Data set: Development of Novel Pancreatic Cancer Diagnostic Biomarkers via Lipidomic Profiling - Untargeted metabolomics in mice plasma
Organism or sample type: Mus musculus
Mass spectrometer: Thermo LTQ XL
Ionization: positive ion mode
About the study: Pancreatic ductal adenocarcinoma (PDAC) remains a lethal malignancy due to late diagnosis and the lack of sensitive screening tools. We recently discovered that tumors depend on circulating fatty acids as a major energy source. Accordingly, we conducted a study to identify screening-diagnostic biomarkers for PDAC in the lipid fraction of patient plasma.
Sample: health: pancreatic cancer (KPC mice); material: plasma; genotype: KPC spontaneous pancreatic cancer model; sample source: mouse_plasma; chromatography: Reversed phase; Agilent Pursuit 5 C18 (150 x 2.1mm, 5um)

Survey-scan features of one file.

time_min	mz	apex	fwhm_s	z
8.07	270.314	6.9e6	14	1
8.15	788.613	7.3e5	11	1
8.23	185.092	4.7e5	12	-
8.30	811.665	4.1e5	5	-
8.39	461.353	1.0e6	16	-
8.43	259.281	7.2e5	13	-
8.45	259.189	1.2e6	10	-
8.45	564.459	6.2e5	18	-
8.46	287.312	7.7e6	59	1
8.46	259.264	7.3e5	10	-
8.50	286.309	3.9e7	58	-
8.55	185.092	4.9e5	5	-
8.61	259.281	7.1e5	5	-
8.62	259.201	1.1e6	5	-
8.66	79.075	5.3e5	4	-
8.70	647.456	1.7e6	7	-
8.70	259.281	7.8e5	2	-
8.71	564.460	4.9e5	4	-
8.78	259.281	7.8e5	5	-
8.79	508.542	7.2e6	14	1
8.79	573.514	7.1e5	5	-
8.79	135.101	5.6e5	12	-
8.91	185.092	5.7e5	12	-
8.95	259.263	8.9e5	11	-
8.95	259.189	1.4e6	13	-
8.95	302.143	6.5e5	21	-
8.99	104.106	7.8e5	31	-
9.03	259.201	1.2e6	17	-
9.07	463.445	1.8e7	12	1
9.07	272.293	5.5e5	5	-
9.09	185.092	6.6e5	12	-
9.09	143.045	5.3e5	4	-
9.10	259.281	8.0e5	17	-
9.15	813.681	1.0e6	12	-
9.19	272.293	4.6e5	2	-
9.21	522.558	9.4e5	19	-
9.35	104.106	7.9e5	11	-
9.48	104.106	7.4e5	8	-
9.49	79.075	5.4e5	6	-
9.52	433.322	7.0e5	56	-
